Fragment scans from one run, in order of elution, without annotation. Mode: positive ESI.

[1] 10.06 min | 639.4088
strong (>30%): 639.413 327.235
medium (5-30%): 637.386 592.919 574.923 553.296 549.952 497.771 475.900 337.095 334.933 333.172 328.225 287.152

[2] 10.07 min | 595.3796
strong (>30%): 595.380
medium (5-30%): 555.036 527.042 509.264 507.857 495.957 495.199 429.320 414.182 369.911 327.234 312.826 271.156 142.061

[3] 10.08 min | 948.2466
strong (>30%): 327.229
medium (5-30%): 836.699 830.740 804.303 802.740 732.413 644.000 345.242 332.326 329.195 328.788 328.234 327.389 312.999

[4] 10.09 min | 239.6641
strong (>30%): 225.145 204.122
medium (5-30%): 218.134 203.121 202.123 196.104 182.089 174.075 168.086 167.069 165.104 143.071 137.072 87.093

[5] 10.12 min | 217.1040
strong (>30%): 217.104
medium (5-30%): 201.064 200.128 199.130 194.976 189.082 180.943 144.089 136.930 133.064 131.976 124.128 107.085 89.984

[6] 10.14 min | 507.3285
strong (>30%): 507.328
medium (5-30%): 445.061 440.467 436.908 436.239 435.906 421.227 405.164 394.877 381.899 327.227 270.937 189.014 111.036

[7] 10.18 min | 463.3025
strong (>30%): 463.300
medium (5-30%): 443.874 409.158 387.462 377.200 335.188 306.874 201.815 188.060 180.900 172.083 149.016 147.062 127.038

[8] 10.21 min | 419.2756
strong (>30%): 419.276
medium (5-30%): 394.154 358.924 327.104 326.223 325.257 298.887 294.927 286.919 264.904 209.985 199.096 184.077 136.930

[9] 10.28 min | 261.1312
strong (>30%): 261.133
medium (5-30%): 259.285 259.240 241.962 238.945 235.892 222.184 220.085 216.056 209.049 202.087 198.134 172.972 152.137

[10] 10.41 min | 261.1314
strong (>30%): 261.132
medium (5-30%): 259.276 233.006 222.183 216.925 204.971 203.030 197.062 195.031 193.121 189.038 184.069 165.085 152.951

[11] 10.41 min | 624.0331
strong (>30%): 622.029
medium (5-30%): 540.006 477.988 455.988
weak (<5%): 624.034 558.012 541.007 478.968 475.994 415.971 413.976 393.969 331.953 290.927

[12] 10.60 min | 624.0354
strong (>30%): 622.029
medium (5-30%): 558.017 540.005 477.990 475.997 393.972
weak (<5%): 624.033 494.003 455.987 413.977 395.966 351.960 349.962 331.952

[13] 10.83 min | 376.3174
strong (>30%): 376.318
medium (5-30%): 374.280 343.189 324.966 321.078 312.942 295.197 294.903 274.935 248.917 240.929 175.148 142.023 117.071

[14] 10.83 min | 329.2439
strong (>30%): 329.244 327.229
medium (5-30%): 310.315 307.209 305.920 288.320 287.305 286.309 280.073 271.248 266.977 238.937 229.966 192.985

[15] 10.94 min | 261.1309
strong (>30%): 261.129
medium (5-30%): 259.288 259.086 237.000 219.970 209.939 195.131
weak (<5%): 243.050 236.948 197.004 173.955 143.000

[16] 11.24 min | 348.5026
strong (>30%): 303.185 285.171 267.167
medium (5-30%): 336.712 297.132 266.162 259.968 251.180 194.894 190.956 175.032 166.092 150.126 132.990

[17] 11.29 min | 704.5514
strong (>30%): 184.072
medium (5-30%): 704.561 700.970 644.019 629.792 565.538 564.539 563.535 549.850 501.098 447.866 201.909 186.236 185.124

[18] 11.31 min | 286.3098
strong (>30%): 286.310
medium (5-30%): 262.931 257.113 249.952 241.928 218.167 212.148 201.165 184.953 163.145 140.955 127.144 111.113 107.087

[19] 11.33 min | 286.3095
strong (>30%): 286.307
medium (5-30%): 249.093 243.195 238.949 231.179 227.177 199.908 184.891 173.157 167.148 156.093 153.128 130.908 105.070

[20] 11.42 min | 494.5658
strong (>30%): 494.563
medium (5-30%): 471.115 456.908 456.704 454.245 388.681 352.913 345.953 252.921 226.949 218.868 162.097 135.004 126.946

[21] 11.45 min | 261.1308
strong (>30%): 261.129
medium (5-30%): 259.297 259.166 257.244 239.147 222.189 208.129 204.954 189.164 158.905 135.117 128.891

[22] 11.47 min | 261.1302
strong (>30%): 261.131
medium (5-30%): 259.281 259.208 258.814 253.929 246.909 239.082 221.928 219.138 198.123 162.006 133.107 132.165
weak (<5%): 257.005

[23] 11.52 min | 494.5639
strong (>30%): 494.567
medium (5-30%): 452.236 449.355 447.222 428.319 386.894 362.981 361.958 348.772 338.860 309.194 297.959 270.311 256.957

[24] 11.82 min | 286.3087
strong (>30%): 286.308
medium (5-30%): 269.295 269.223 257.161 243.133 231.169 229.192 220.056 194.934 155.092 149.138 149.094 135.086 123.117

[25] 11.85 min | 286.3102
strong (>30%): 286.311
medium (5-30%): 269.226 259.240 246.075 244.236 243.220 227.177 220.942 171.116 169.099 140.896 134.999 131.083 105.070

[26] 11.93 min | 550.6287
strong (>30%): 550.625
medium (5-30%): 507.377 483.874 444.986 441.282 419.863 416.851 392.291 355.212 325.990 312.872 298.339 246.893 111.119

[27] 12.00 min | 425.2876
strong (>30%): 425.286
medium (5-30%): 423.771 406.325 386.284 379.469 369.211 359.211 288.919 240.191 180.956 162.950 160.992
weak (<5%): 376.864 331.217

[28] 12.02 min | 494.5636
strong (>30%): 494.565
medium (5-30%): 455.301 451.225 435.021 403.726 401.282 270.315
weak (<5%): 490.058 450.329 363.198 327.825 301.183 215.898 204.143

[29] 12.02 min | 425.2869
strong (>30%): 425.289
medium (5-30%): 398.286 385.760 383.258 367.317 305.054 293.701 288.923 283.113 270.992 262.977 255.294 233.219 190.849

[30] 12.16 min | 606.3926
strong (>30%): 606.399
medium (5-30%): 604.448 603.545 574.556 450.917 424.874 321.228 319.227 304.897 282.092 206.078 176.040 169.956 124.081

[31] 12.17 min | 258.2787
strong (>30%): 258.278 200.077 179.932 112.118
medium (5-30%): 212.113 194.939 191.110 184.861 161.108

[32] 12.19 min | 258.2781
strong (>30%): 258.278
medium (5-30%): 256.265 238.224 221.149 194.873 168.135 159.096 158.923 149.902

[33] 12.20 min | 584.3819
strong (>30%): 584.379
medium (5-30%): 581.264 573.369 562.980 523.079 501.695 448.916 433.217 423.832 418.319 304.192 268.935 186.877 107.968

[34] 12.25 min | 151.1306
strong (>30%): 135.104
medium (5-30%): 151.130 136.106 134.096 120.080
weak (<5%): 148.110

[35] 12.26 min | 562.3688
strong (>30%): 562.367
medium (5-30%): 560.422 559.420 502.493 430.864 385.349 374.214 327.821 283.263 243.152 239.030 231.081 135.002 109.102

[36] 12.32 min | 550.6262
strong (>30%): 550.624
medium (5-30%): 548.963 536.501 529.521 518.871 384.767 333.041 298.344 260.941
weak (<5%): 519.353 489.313 472.303 419.835 187.155

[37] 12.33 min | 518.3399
strong (>30%): 518.343
medium (5-30%): 516.403 516.170 515.403 487.519 475.240 471.223 450.270 331.268 306.937 305.249 288.935 251.846 135.000

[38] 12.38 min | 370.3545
strong (>30%): 370.351 301.212 161.131 147.120
medium (5-30%): 287.271 243.211 229.191 217.191 149.128 148.122 145.097 135.116 95.080 93.071

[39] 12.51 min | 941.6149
strong (>30%): 941.616
medium (5-30%): 938.608 779.568 774.545 735.131 685.381 660.371 659.357 617.506 404.834 348.092 244.979 216.943 123.117

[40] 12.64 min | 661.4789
strong (>30%): 661.483
medium (5-30%): 659.598 658.939 657.647 618.832 464.842 385.248 359.222 353.306 269.857 232.909 184.069 135.002 123.117

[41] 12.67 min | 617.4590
strong (>30%): 617.456
medium (5-30%): 528.711 481.897 477.983 415.970 413.977 313.330 311.947 258.279 216.923 190.948 142.016 135.005 121.096

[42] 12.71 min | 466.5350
strong (>30%): 466.535
medium (5-30%): 436.359 425.328 423.296 404.838 397.266 374.765 356.947 338.995 270.982 242.276 219.044 214.124 135.006

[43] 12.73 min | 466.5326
strong (>30%): 466.538
medium (5-30%): 443.279 442.843 431.355 425.867 359.200 299.242 270.979 270.318 262.941 242.278 200.954 171.113 126.020

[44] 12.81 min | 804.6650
strong (>30%): 184.072
medium (5-30%): 804.675 802.676 785.512 774.490 752.466 720.745 657.887 567.854 534.865 505.286 396.786 218.923 135.006

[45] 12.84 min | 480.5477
strong (>30%): 480.550
medium (5-30%): 478.342 462.365 458.795 436.313 434.399 404.330 364.880 342.872 334.867 282.882 277.939 185.891 135.002

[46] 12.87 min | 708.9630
strong (>30%): 708.964 705.580 185.079 184.074
medium (5-30%): 706.573 694.856 644.041 598.831 564.545 540.898 420.888 380.291 148.936 114.133

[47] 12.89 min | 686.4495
strong (>30%): 686.448
medium (5-30%): 684.585 684.472 683.444 448.924 407.904 350.893 322.253 296.909 273.189 226.951 163.998 150.126 144.075

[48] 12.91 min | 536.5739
strong (>30%): 536.582 282.278
medium (5-30%): 489.256 380.815 379.302 350.823 285.337 283.281 270.318 253.282 248.924 184.883 135.002 109.098

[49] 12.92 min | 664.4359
strong (>30%): 664.438
medium (5-30%): 662.218 661.596 616.295 611.891 505.845 501.299 495.577 468.358 316.909 283.277 264.282 226.950 136.112

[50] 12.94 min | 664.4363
strong (>30%): 664.436
medium (5-30%): 661.537 647.616 548.152 542.404 530.869 530.529 479.201 469.350 458.884 325.325 293.210 263.122 231.072

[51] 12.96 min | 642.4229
strong (>30%): 642.421
medium (5-30%): 640.438 639.428 506.952 320.686 283.294 283.257 273.146 164.925
weak (<5%): 521.470 372.127 268.101 149.014 107.962

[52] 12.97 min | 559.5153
strong (>30%): 559.515
medium (5-30%): 557.469 490.309 467.885 451.234 354.905 352.896 294.937 287.959 270.977 244.849 226.955 200.952 109.100

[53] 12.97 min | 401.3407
strong (>30%): 401.343 184.071
medium (5-30%): 391.673 390.756 381.743 379.236 371.762 371.736 368.004 302.169 264.264 256.992 216.144 185.077

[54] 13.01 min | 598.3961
strong (>30%): 598.397
medium (5-30%): 200.950 158.970
weak (<5%): 595.918 578.475 437.337 391.838 369.131 309.982 283.253 244.974 217.102 177.116 134.999

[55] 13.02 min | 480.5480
strong (>30%): 480.548
medium (5-30%): 478.438 478.348 477.340 420.459 355.048 344.880 296.899 259.282 254.291 242.290 229.279 200.960 176.119

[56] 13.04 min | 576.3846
strong (>30%): 576.384
weak (<5%): 574.799 573.434 550.970 535.441 531.350 509.234 440.927 314.250 283.280 269.961 245.881 216.914 150.126

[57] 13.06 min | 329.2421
strong (>30%): 329.241
medium (5-30%): 327.231 327.186 327.148 290.158 289.264 288.283 287.314 286.282 285.277 261.128 227.198 135.004 119.085

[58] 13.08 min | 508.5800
strong (>30%): 508.582
medium (5-30%): 505.335 476.330 428.986 392.863 376.312 329.233 244.977 226.948 218.921 217.116 200.951 184.070 162.047

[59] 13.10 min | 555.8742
strong (>30%): 554.372
medium (5-30%): 553.645 553.468 552.631 430.926 421.926 364.716 327.926 294.944 247.244 242.882 200.954 158.960 149.135

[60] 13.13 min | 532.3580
strong (>30%): 532.358
medium (5-30%): 530.526 530.268 493.341 479.519 465.217 396.925 394.878 362.940 284.293 270.984 200.945 175.953 135.003

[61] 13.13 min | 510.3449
strong (>30%): 510.343 508.580
medium (5-30%): 467.790 467.338 308.904 107.966
weak (<5%): 508.379 373.987 343.263 306.906 283.280 205.031 184.893 135.002

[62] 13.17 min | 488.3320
strong (>30%): 488.330
medium (5-30%): 482.309 477.839 469.398 353.920 238.928 226.948 191.179 159.109
weak (<5%): 486.149 447.338 353.841 267.974 196.943

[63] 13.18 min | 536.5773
strong (>30%): 536.576
medium (5-30%): 534.374 466.315 383.882 352.794 300.915 285.296 284.298 282.281 281.227 268.323 226.947 135.003 97.117

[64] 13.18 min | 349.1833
strong (>30%): 349.183
medium (5-30%): 347.242 347.127 343.296 335.305 335.159 312.324 298.187 264.267 263.103 184.073 163.003 154.996 129.990

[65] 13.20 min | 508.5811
strong (>30%): 508.581
medium (5-30%): 506.587 506.531 440.944 382.332 381.278 327.829 243.279 226.949 197.969 166.092 134.976 132.997 97.101

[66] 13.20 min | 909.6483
strong (>30%): 909.646
medium (5-30%): 838.676 793.565 772.502 769.773 654.609 644.445 405.893 309.986 243.948 226.954 216.940 139.072 136.009

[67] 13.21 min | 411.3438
strong (>30%): 411.345
medium (5-30%): 395.321 372.961 364.891 321.325 286.162 278.274 275.186 270.112 250.179 245.223 184.072 140.972 140.956

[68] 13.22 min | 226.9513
strong (>30%): 225.135 208.169 198.109 197.115 184.988 184.206 158.958 143.963 141.005 135.094 128.144 116.974 109.102 98.962

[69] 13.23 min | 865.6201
strong (>30%): 865.622
medium (5-30%): 777.590 726.542 725.545 684.624 679.606 542.496 443.254 304.012 270.978 258.913 244.980 226.962 184.070

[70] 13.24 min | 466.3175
strong (>30%): 466.322 464.748 464.376 463.338 416.668 415.183 396.901 299.945 270.977 270.868 239.162 175.966 173.068 135.003

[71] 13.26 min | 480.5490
strong (>30%): 480.548 478.335
medium (5-30%): 460.997 438.340 413.273 396.264 394.254 271.215 229.270 204.024 184.994 170.027 158.008 153.022

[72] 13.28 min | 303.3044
strong (>30%): 281.898 269.223 243.177 235.129 216.923 211.158 196.139 121.102

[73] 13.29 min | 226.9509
strong (>30%): 225.199 185.097 184.981 184.207 170.115 163.939 158.955 153.106 152.029 145.925 143.963 116.951 112.125 109.100

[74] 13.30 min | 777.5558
strong (>30%): 777.560
medium (5-30%): 774.620 774.543 521.309 497.308 495.295 239.240 150.132 146.981 123.114
weak (<5%): 775.277 438.344 135.004 105.072

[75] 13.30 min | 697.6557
strong (>30%): 361.323 360.323
medium (5-30%): 697.652 362.327 361.281 312.300 311.294 150.128
weak (<5%): 694.633 387.869 339.318 293.913 283.257 174.951

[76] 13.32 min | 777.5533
strong (>30%): 777.551
medium (5-30%): 773.622 521.320 497.350 497.296 476.326 263.251 256.957 239.238 226.952 218.921 159.058 135.007 127.101

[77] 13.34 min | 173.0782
strong (>30%): 173.078
medium (5-30%): 160.102 159.096 138.980 135.104 128.061

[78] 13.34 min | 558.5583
strong (>30%): 558.557
medium (5-30%): 522.579 474.942 423.956 336.929 285.223 284.914 226.950 219.100 200.953 158.968 135.080 134.999 128.952

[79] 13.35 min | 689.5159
strong (>30%): 689.516
medium (5-30%): 687.606 687.507 687.460 687.130 647.764 549.484 495.816 430.922 423.936 173.084 164.011 135.090 109.100

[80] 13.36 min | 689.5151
strong (>30%): 689.516
medium (5-30%): 687.798 687.596 687.461 687.145 686.803 632.443 552.004 549.512 420.897 404.911 347.788 226.949 150.128

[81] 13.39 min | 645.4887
strong (>30%): 645.493
medium (5-30%): 558.974 495.567 355.198 331.968 303.929 264.266 245.981 226.952 217.111 216.917 135.041 135.004 123.090

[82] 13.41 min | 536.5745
strong (>30%): 536.577
medium (5-30%): 401.937 285.298 284.295 274.084 242.250 184.881 129.987
weak (<5%): 520.516 492.546 336.947 320.188 244.940 226.947

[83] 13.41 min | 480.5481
strong (>30%): 480.550
medium (5-30%): 413.338 365.896 364.891 320.975 277.956 256.302 242.281 228.262
weak (<5%): 409.167 271.327 226.951 216.923 149.131

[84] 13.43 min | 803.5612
strong (>30%): 803.562 184.073
medium (5-30%): 801.648 601.887 552.485 529.179 523.315 522.315 435.217 417.262 344.145 320.248 271.967 226.953

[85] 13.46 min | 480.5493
strong (>30%): 480.549
medium (5-30%): 478.217 256.300 207.874
weak (<5%): 478.539 412.944 383.325 364.898 333.180 270.981 260.938 226.239 176.011 107.966

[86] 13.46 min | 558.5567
strong (>30%): 558.557 352.894 226.949
medium (5-30%): 524.341 457.325 430.893 386.902 294.940 268.965 264.927 231.172 165.129 135.000 129.984

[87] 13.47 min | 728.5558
strong (>30%): 686.435 685.433
medium (5-30%): 728.551 726.542 726.156 725.554 698.444 666.475 589.542 587.537 542.493 453.291 200.950 184.071

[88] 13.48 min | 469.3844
strong (>30%): 469.387
medium (5-30%): 467.791 467.543 466.532 322.142 265.972 262.948 226.949 200.948
weak (<5%): 423.198 404.919 205.194 135.004 129.983

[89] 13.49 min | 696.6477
strong (>30%): 312.294 311.293
medium (5-30%): 696.646 694.622 694.581 693.556 314.297 313.285 276.935 256.074 226.947 200.951 150.126 135.002

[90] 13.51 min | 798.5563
strong (>30%): 136.112
medium (5-30%): 798.563 796.556 552.509 479.019 444.223 258.945 226.955 206.897 184.076 137.113 135.003 121.089 120.964

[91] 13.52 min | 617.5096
strong (>30%): 617.504 615.572 615.425 579.280 577.290 558.038 521.212 478.975 398.958 333.067 317.296 315.059 309.944 261.128

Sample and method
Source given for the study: mixed oral bacterial isolates
MS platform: maXis
Run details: material: biofilm extract
Data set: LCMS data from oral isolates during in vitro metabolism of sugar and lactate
